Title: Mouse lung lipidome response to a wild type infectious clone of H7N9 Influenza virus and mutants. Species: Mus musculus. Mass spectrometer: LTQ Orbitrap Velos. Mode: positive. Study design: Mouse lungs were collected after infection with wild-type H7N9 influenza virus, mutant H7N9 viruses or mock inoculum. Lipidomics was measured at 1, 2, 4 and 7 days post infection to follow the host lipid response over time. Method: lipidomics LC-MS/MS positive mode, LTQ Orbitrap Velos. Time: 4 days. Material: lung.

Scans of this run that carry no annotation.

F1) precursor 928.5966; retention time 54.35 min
331.326   259, 425.159   145, 542.463   151, 562.511   177, 568.417   245, 586.749   161, 596.282   370, 663.682   260, 673.518   211, 706.366   311, 743.809   346, 775.266   158, 781.678   250, 800.627   313, 835.820   232, 848.672   269, 851.823   470, 868.420   161, 869.631   292, 881.941   752, 910.759   1000, 911.554   167

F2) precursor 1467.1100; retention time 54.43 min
731.675   78, 732.616   1000, 733.665   952, 734.606   740, 735.605   872, 736.518   122, 746.677   53, 747.766   140, 748.789   128, 749.725   150, 750.815   21, 817.771   20, 818.650   28, 819.795   15, 915.630   44, 916.686   38, 917.855   98, 918.699   192, 919.815   146, 1284.164   13, 1408.057   146

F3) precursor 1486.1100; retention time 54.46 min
180.217   26, 184.074   1000, 185.078   135, 240.908   32, 259.025   33, 303.691   33, 456.422   36, 551.002   41, 746.235   33, 747.027   36, 783.064   34, 806.869   40, 886.997   39, 892.893   34, 1011.419   31, 1168.638   34, 1244.123   36, 1297.861   148

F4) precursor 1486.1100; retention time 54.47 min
718.658   117, 732.849   85, 734.741   1000, 735.714   944, 736.677   932, 748.866   116, 749.753   134, 750.732   610, 751.692   925, 752.701   641, 762.624   82, 766.894   86, 768.808   209, 839.002   110, 874.552   79, 984.833   86, 1119.131   97, 1120.535   160, 1121.417   233, 1133.571   112, 1232.134   86, 1427.022   183

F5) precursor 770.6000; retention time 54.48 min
184.031   1000, 185.014   240, 186.027   111, 386.214   14, 483.454   12, 484.382   10, 505.436   11, 587.587   17, 629.653   64, 647.666   22, 710.760   14, 711.560   143, 727.558   186, 752.634   12

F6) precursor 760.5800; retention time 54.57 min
183.967   1000, 184.905   46, 185.985   13, 280.970   21, 283.024   10, 429.104   12, 431.134   13, 504.262   15, 505.183   27, 576.593   14, 577.556   31, 699.579   17, 700.567   113, 701.540   167

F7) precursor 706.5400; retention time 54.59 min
184.023   1000, 185.106   11, 266.237   175, 268.300   11

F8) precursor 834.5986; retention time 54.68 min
183.988   1000, 267.948   36, 322.034   18, 341.053   14, 355.056   28, 371.061   20, 429.089   23, 445.130   23, 478.391   16, 479.331   16, 506.326   37, 524.405   23, 560.287   68, 577.355   21, 578.323   25, 649.538   47, 650.663   32, 651.558   24, 773.538   63, 774.543   296, 775.585   126, 816.553   79

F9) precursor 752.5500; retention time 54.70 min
184.016   101, 185.029   19, 267.292   44, 361.348   182, 362.376   279, 363.379   131, 364.343   328, 365.283   458, 366.293   233, 387.276   125, 388.336   240, 389.344   208, 390.281   545, 391.294   1000, 392.271   524, 583.752   42, 611.583   154, 624.003   22, 693.566   111, 732.715   23, 734.699   643, 735.664   28

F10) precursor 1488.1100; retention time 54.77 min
551.394   33, 552.551   47, 570.841   26, 571.539   36, 573.504   58, 695.504   89, 697.683   84, 736.778   31, 746.720   65, 748.683   62, 749.624   97, 752.711   41, 753.925   253, 754.672   406, 756.618   403, 757.525   68, 766.849   27, 992.725   27, 1120.806   1000, 1121.547   664, 1122.686   49, 1422.162   30

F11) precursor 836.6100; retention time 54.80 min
184.029   1000, 185.005   143, 185.987   26, 355.006   14, 357.136   12, 371.120   17, 373.163   14, 429.208   11, 431.152   12, 445.227   18, 446.262   15, 447.148   20, 551.330   14, 651.601   140, 735.607   14, 776.567   16, 777.695   16, 818.668   13

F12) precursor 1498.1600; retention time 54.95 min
98.984   16, 125.000   42, 184.073   1000, 185.077   216, 186.078   119, 198.089   18

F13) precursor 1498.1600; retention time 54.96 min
734.604   266, 735.629   690, 736.616   931, 737.617   670, 738.607   165, 748.616   53, 749.695   95, 750.709   138, 751.629   80, 760.600   198, 761.631   738, 762.637   1000, 763.621   820, 764.615   267, 775.657   130, 776.643   162, 777.670   100, 919.687   60, 945.747   65, 946.717   41, 1131.098   69, 1439.189   119

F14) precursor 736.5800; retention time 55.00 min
125.000   29, 184.073   1000, 185.077   247, 186.078   110

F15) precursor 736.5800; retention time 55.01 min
184.004   1000, 184.985   309, 185.989   123, 497.440   10

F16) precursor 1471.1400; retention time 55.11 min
734.649   371, 735.646   984, 736.649   1000, 737.638   415, 748.620   64, 749.668   148, 750.678   138, 751.656   62, 820.818   13, 917.778   21, 918.771   57, 919.747   81, 920.817   42, 1412.257   63

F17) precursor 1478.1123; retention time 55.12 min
717.682   13, 718.728   277, 731.584   11, 732.819   33, 734.635   479, 735.775   18, 744.657   1000, 748.608   151, 749.943   11, 758.689   91, 760.725   99, 761.754   25, 774.740   37, 829.903   13, 917.840   76, 927.626   42, 943.797   51, 1418.587   16, 1419.296   43

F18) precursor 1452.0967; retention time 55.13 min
478.321   15, 676.533   15, 692.498   213, 718.004   131, 718.669   1000, 720.577   20, 731.781   17, 732.654   61, 734.659   809, 735.633   58, 736.554   25, 737.432   20, 745.696   18, 748.577   161, 760.591   148, 762.871   25, 803.829   41, 875.626   21, 901.703   14, 917.707   49, 943.731   16, 1393.197   109

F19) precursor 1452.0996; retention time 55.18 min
648.729   28, 692.573   80, 693.705   27, 694.640   83, 718.677   93, 719.614   250, 720.602   817, 721.289   44, 732.783   36, 733.916   58, 734.594   1000, 735.771   150, 736.723   62, 748.636   106, 760.697   80, 761.748   33, 776.527   120, 838.033   38, 903.678   56, 917.750   90, 918.958   35, 1395.166   130

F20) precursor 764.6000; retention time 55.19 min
104.107   10, 125.000   41, 184.074   1000, 185.077   407, 186.078   405, 187.081   94, 188.083   14

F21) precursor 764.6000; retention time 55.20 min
184.029   1000, 185.012   463, 186.022   469, 187.042   85, 188.013   17, 378.307   11, 379.321   14, 499.438   16, 581.499   26, 623.636   85, 704.522   26, 705.550   73, 721.630   41, 746.678   46

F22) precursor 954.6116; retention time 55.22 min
367.162   251, 505.420   204, 506.456   313, 550.428   221, 551.597   484, 554.501   214, 595.333   287, 630.856   271, 657.793   245, 663.363   297, 669.206   262, 715.458   811, 744.477   1000, 760.921   474, 775.620   282, 812.190   240, 834.288   220, 865.787   226, 873.959   309, 880.563   334, 895.762   525, 936.360   969

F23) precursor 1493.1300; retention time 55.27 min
732.596   955, 733.634   1000, 734.643   308, 735.677   368, 746.646   161, 747.736   155, 748.764   67, 749.745   51, 757.794   94, 758.703   452, 759.725   377, 760.658   891, 761.649   952, 762.587   51, 773.707   55, 774.718   144, 775.728   180, 918.732   78, 943.766   99, 944.772   173, 945.730   52, 1434.292   193

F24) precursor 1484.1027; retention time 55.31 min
361.276   219, 725.787   189, 734.802   490, 735.775   297, 736.765   413, 737.646   376, 748.815   157, 749.472   114, 750.917   474, 751.646   1000, 760.707   222, 765.966   70, 777.645   109, 782.814   214, 835.596   99, 899.841   70, 918.009   95, 933.635   156, 934.674   165, 1318.805   191, 1362.308   142, 1426.128   118

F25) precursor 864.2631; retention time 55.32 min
104.107   462, 146.982   307, 149.044   93, 184.073   1000, 185.077   112, 207.997   61, 223.063   90, 237.080   312, 262.102   58, 281.052   66, 285.009   89, 289.887   56, 299.062   126, 341.017   102, 355.070   465, 359.030   204, 395.182   60, 577.520   146, 586.356   71, 599.505   246, 723.497   178, 782.567   137

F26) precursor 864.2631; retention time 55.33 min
184.065   12, 221.049   12, 251.072   12, 266.949   62, 281.027   153, 340.994   91, 355.055   1000, 355.783   38, 371.085   234, 429.090   270, 445.155   280, 503.127   288, 519.226   108, 577.032   191, 593.130   51, 782.631   219, 799.104   34, 813.952   82, 815.182   991, 816.062   12, 829.234   291, 846.588   15

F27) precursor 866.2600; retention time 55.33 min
281.050   83, 355.059   453, 356.074   291, 357.045   356, 371.085   87, 372.127   56, 373.073   73, 429.151   100, 430.217   67, 431.160   142, 445.100   95, 446.091   57, 447.212   121, 503.067   94, 504.204   80, 505.126   178, 521.183   69, 577.037   57, 579.186   107, 783.615   81, 817.096   1000, 831.224   302

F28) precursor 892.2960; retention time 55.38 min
221.112   18, 251.008   24, 265.171   17, 267.080   69, 281.132   198, 341.112   170, 355.088   1000, 355.883   43, 371.134   212, 429.150   270, 445.212   221, 503.144   319, 519.264   60, 577.037   143, 593.183   36, 607.271   27, 707.862   26, 813.848   27, 815.185   468, 828.391   22, 829.396   177, 874.193   20

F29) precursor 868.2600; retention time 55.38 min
283.074   59, 355.125   262, 356.064   275, 357.088   429, 358.123   215, 359.024   128, 373.080   73, 431.175   92, 432.147   60, 447.173   118, 449.212   78, 505.193   126, 506.255   82, 507.234   113, 521.224   65, 579.261   104, 580.106   62, 581.146   115, 817.575   89, 818.614   247, 819.262   1000, 833.328   353

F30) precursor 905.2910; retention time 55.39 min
353.976   221, 478.547   260, 579.391   173, 635.537   401, 638.225   309, 656.352   302, 660.604   187, 697.516   216, 699.348   240, 734.660   302, 774.627   293, 786.609   140, 834.942   154, 844.676   342, 845.544   313, 846.697   290, 859.944   333, 860.679   241, 870.697   146, 886.626   427, 887.749   1000, 888.854   227

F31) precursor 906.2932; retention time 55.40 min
355.121   289, 429.135   257, 430.181   543, 504.462   233, 537.354   156, 607.696   159, 637.779   198, 648.691   169, 742.196   282, 746.508   174, 748.695   195, 772.115   165, 818.713   204, 820.655   181, 847.593   256, 848.679   579, 849.936   255, 861.834   152, 862.678   219, 877.467   222, 888.602   449, 889.677   1000

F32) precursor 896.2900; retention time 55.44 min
343.839   139, 355.206   174, 356.063   402, 357.196   870, 358.179   753, 359.144   357, 371.219   312, 373.103   222, 446.475   113, 447.238   182, 505.180   164, 507.271   108, 520.425   123, 521.377   132, 579.268   134, 711.793   156, 802.910   127, 803.539   107, 818.356   278, 819.283   1000, 832.719   132, 833.365   223

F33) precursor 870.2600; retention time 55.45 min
283.005   19, 355.147   35, 356.115   41, 357.018   87, 358.025   68, 359.030   79, 360.031   20, 373.055   22, 431.119   25, 433.098   24, 448.178   19, 449.147   31, 505.072   25, 506.146   24, 507.185   35, 508.224   20, 581.022   22, 582.200   18, 820.628   88, 821.255   240, 835.256   92, 870.257   1000

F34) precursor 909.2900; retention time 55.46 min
283.119   325, 360.153   142, 371.177   194, 372.105   175, 429.187   177, 430.041   475, 431.242   172, 432.108   200, 478.351   213, 589.746   143, 627.604   185, 629.942   172, 649.593   1000, 725.787   269, 768.524   193, 823.754   144, 848.665   277, 849.643   845, 850.630   257, 874.446   351, 890.825   472, 891.826   214

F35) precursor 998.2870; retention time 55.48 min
207.117   23, 248.933   35, 250.937   23, 267.030   32, 281.126   194, 325.145   15, 341.021   104, 355.082   212, 371.137   180, 429.063   624, 445.090   103, 503.197   348, 519.186   69, 593.099   17, 725.256   45, 741.259   33, 839.695   10, 947.319   13, 960.798   18, 961.864   30, 963.148   1000, 980.648   12

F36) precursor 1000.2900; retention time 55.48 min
267.017   41, 281.096   232, 282.065   34, 327.106   31, 340.945   45, 342.308   56, 355.118   38, 356.024   39, 357.096   56, 371.068   67, 429.162   168, 430.157   83, 431.178   104, 445.140   46, 446.038   31, 447.026   41, 503.357   147, 504.178   144, 505.226   72, 521.285   31, 965.175   1000, 966.189   41

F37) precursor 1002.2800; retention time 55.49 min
281.012   102, 342.066   52, 343.015   63, 355.118   59, 357.096   120, 358.121   68, 372.265   79, 373.155   100, 429.109   130, 431.135   96, 432.106   58, 433.125   64, 447.152   57, 504.158   144, 505.160   110, 506.114   60, 507.139   92, 521.184   47, 760.448   48, 965.918   66, 967.286   1000, 984.860   50

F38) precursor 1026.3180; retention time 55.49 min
221.095   51, 267.062   93, 281.015   401, 282.006   170, 325.020   59, 341.071   273, 342.077   41, 355.158   554, 356.117   234, 371.150   239, 372.158   133, 429.185   1000, 430.148   808, 445.241   215, 446.215   156, 503.072   623, 504.147   584, 578.092   62, 883.783   48, 963.790   194, 964.423   539, 1009.641   61

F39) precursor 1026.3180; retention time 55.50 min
223.043   34, 250.979   81, 265.053   32, 267.045   131, 281.028   480, 295.131   27, 325.037   58, 341.034   299, 355.045   685, 371.042   436, 415.207   31, 429.073   1000, 429.861   51, 445.123   324, 503.160   697, 503.884   38, 519.223   74, 577.149   45, 651.400   29, 724.983   41, 962.050   30, 963.166   435

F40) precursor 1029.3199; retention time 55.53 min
281.156   894, 282.115   563, 341.918   709, 343.289   343, 355.096   312, 356.124   840, 357.104   375, 358.031   392, 373.086   432, 429.040   611, 430.019   1000, 431.161   687, 432.037   326, 445.262   389, 446.126   342, 503.186   582, 504.106   351, 505.196   714, 506.181   895, 965.612   545, 966.299   904, 970.854   740

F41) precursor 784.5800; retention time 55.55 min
184.013   263, 184.955   11, 599.581   29, 600.557   140, 601.558   92, 723.684   109, 724.549   1000, 725.493   564, 726.341   13

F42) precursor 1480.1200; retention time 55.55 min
496.571   49, 718.892   110, 719.921   295, 720.749   790, 734.701   734, 735.703   166, 736.656   55, 744.773   196, 745.796   220, 746.616   641, 748.705   53, 749.742   76, 750.815   53, 760.692   1000, 761.754   49, 762.744   120, 774.708   177, 776.862   55, 903.729   52, 919.794   67, 945.865   49, 1421.133   162

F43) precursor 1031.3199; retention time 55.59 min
281.018   211, 281.982   177, 282.967   133, 284.041   114, 285.145   172, 327.963   101, 341.036   162, 343.159   115, 356.007   142, 357.325   235, 372.424   134, 373.177   329, 430.141   227, 431.161   305, 432.118   369, 433.108   285, 503.387   101, 504.245   136, 505.411   243, 506.119   374, 507.194   297, 968.210   1000

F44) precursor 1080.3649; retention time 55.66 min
341.143   898, 374.298   265, 444.033   453, 498.204   333, 523.403   307, 549.195   246, 574.334   321, 650.427   362, 660.679   266, 661.466   249, 688.348   279, 777.012   233, 794.534   505, 836.618   352, 897.986   319, 972.788   289, 982.797   356, 1006.297   277, 1045.957   327, 1061.889   350, 1062.919   1000, 1063.865   705

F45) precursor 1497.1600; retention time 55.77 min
734.660   422, 735.677   923, 736.630   887, 737.648   362, 748.702   68, 749.723   148, 750.698   127, 751.742   61, 760.734   418, 761.669   955, 762.650   1000, 763.669   400, 774.607   45, 775.699   152, 776.667   150, 777.692   67, 918.650   33, 919.790   61, 944.677   31, 945.817   79, 946.793   41, 1438.210   174

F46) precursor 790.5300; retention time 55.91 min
120.967   144, 145.998   23, 164.009   430, 184.074   400, 185.077   60, 186.078   51, 341.306   56, 443.255   22, 461.265   12, 463.223   36, 605.551   28, 627.536   189, 649.518   1000, 667.528   37, 731.502   13, 747.495   306, 790.537   129

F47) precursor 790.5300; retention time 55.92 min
184.038   101, 185.008   31, 186.024   22, 506.429   14, 605.624   224, 627.627   10, 649.584   1000, 650.479   43, 667.614   70, 730.576   18, 731.548   35, 747.532   946, 748.224   39, 772.613   26

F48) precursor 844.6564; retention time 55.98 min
183.990   242, 185.084   27, 504.388   19, 516.329   20, 551.656   15, 558.397   14, 564.258   15, 588.338   32, 658.697   21, 659.603   500, 661.823   24, 703.574   1000, 704.570   26, 718.490   16, 784.740   47, 785.610   133, 786.637   118, 788.487   24, 799.745   15, 810.831   15, 826.599   266, 827.600   20

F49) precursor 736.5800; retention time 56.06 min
125.000   30, 184.073   1000, 185.077   249, 186.078   111

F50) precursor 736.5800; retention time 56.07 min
184.045   1000, 185.027   300, 186.006   129, 497.445   13, 498.480   15

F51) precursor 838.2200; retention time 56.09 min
183.969   1000, 184.958   158, 343.002   134, 356.157   118, 357.029   206, 358.152   97, 371.067   149, 372.084   131, 373.071   319, 374.077   162, 375.074   117, 429.176   101, 430.107   148, 431.063   311, 433.200   104, 445.184   100, 446.134   170, 447.130   312, 448.123   259, 449.128   189, 652.685   199, 653.599   465

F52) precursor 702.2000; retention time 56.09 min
163.059   17, 184.073   30, 223.064   20, 237.079   1000, 238.080   302, 239.076   324, 311.098   38, 312.098   14, 313.097   24, 341.017   14, 361.031   20, 431.088   16

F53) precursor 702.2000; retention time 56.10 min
206.979   76, 208.049   25, 209.056   19, 236.994   1000, 238.006   347, 238.991   457, 311.073   124, 312.096   68, 313.046   90, 355.089   42, 355.987   18, 357.112   55, 364.270   24, 365.313   20, 385.096   58, 386.176   36, 387.091   61, 389.127   20, 430.101   21, 431.107   43, 561.582   51, 684.892   72

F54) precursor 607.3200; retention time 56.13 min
223.052   191, 224.056   152, 241.063   89, 242.066   63, 279.115   618, 280.118   812, 281.121   434, 297.125   104, 298.129   155, 299.132   72, 335.179   41, 336.181   81, 337.184   66, 343.087   75, 344.090   92, 345.093   81, 362.101   67, 439.132   45, 494.196   47, 495.198   95, 551.261   80, 607.323   1000

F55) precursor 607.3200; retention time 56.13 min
222.983   145, 240.978   252, 242.033   162, 271.205   161, 272.158   260, 273.154   173, 279.076   659, 280.069   639, 281.058   239, 297.071   231, 298.075   278, 299.070   136, 335.137   335, 336.132   594, 337.154   407, 344.133   100, 354.178   152, 355.162   114, 494.210   435, 495.214   442, 550.260   570, 551.266   1000

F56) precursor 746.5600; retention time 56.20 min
184.040   387, 185.007   26, 577.567   93, 603.595   81, 604.629   121, 605.593   1000, 606.399   56, 623.632   12, 703.518   141, 728.653   28

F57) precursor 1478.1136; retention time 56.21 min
716.677   40, 718.625   790, 732.723   117, 734.609   1000, 744.686   806, 746.498   85, 748.822   95, 758.741   411, 760.619   644, 761.286   57, 772.600   42, 782.994   53, 810.498   40, 829.781   98, 857.604   47, 868.854   38, 903.193   48, 917.771   119, 929.647   64, 1336.879   59, 1419.126   44, 1472.055   60

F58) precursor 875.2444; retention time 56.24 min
184.058   543, 263.298   101, 292.156   478, 478.349   116, 505.526   124, 506.667   99, 575.432   100, 618.436   157, 619.430   128, 689.724   168, 690.685   257, 691.561   197, 692.668   293, 787.432   176, 814.620   339, 815.510   698, 816.681   274, 817.690   134, 838.636   180, 839.606   111, 856.676   1000, 857.705   875

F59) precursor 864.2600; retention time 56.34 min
104.107   39, 125.000   39, 146.982   56, 184.073   1000, 185.077   155, 186.078   45, 207.998   18, 262.051   70, 283.264   136, 577.518   27, 599.501   68, 681.507   21, 723.493   28, 782.566   19

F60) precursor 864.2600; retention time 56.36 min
184.018   846, 184.999   173, 283.310   251, 341.057   151, 355.085   506, 357.002   130, 371.107   302, 372.243   161, 373.111   192, 429.105   249, 430.156   123, 431.096   240, 445.193   263, 446.201   132, 447.133   252, 503.134   195, 679.629   158, 782.639   1000, 804.701   125, 805.666   121, 815.053   281, 829.243   124

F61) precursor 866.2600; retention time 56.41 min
104.107   33, 105.003   20, 120.966   42, 125.000   74, 146.982   66, 184.073   1000, 185.077   125, 186.078   58, 208.000   27, 262.051   59, 283.263   190, 284.267   120, 292.857   18, 438.234   19, 535.722   20, 585.115   19, 609.943   19, 625.505   32, 682.515   20, 776.033   18

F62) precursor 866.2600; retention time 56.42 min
184.047   211, 283.265   354, 355.150   519, 356.038   248, 357.084   646, 371.257   217, 373.126   245, 431.151   225, 445.137   275, 447.115   439, 505.052   241, 579.184   202, 681.869   434, 783.704   699, 784.728   358, 806.639   416, 807.698   441, 808.661   236, 817.124   1000, 831.390   406, 847.860   289, 848.639   402

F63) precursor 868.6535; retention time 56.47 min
357.292   46, 530.412   28, 564.372   33, 584.341   39, 613.598   30, 663.729   30, 682.710   35, 683.710   563, 685.521   47, 731.965   32, 745.964   32, 781.613   46, 783.745   68, 806.162   36, 808.657   82, 809.700   97, 810.711   1000, 811.735   33, 819.358   43, 838.477   30, 850.706   238, 851.648   62
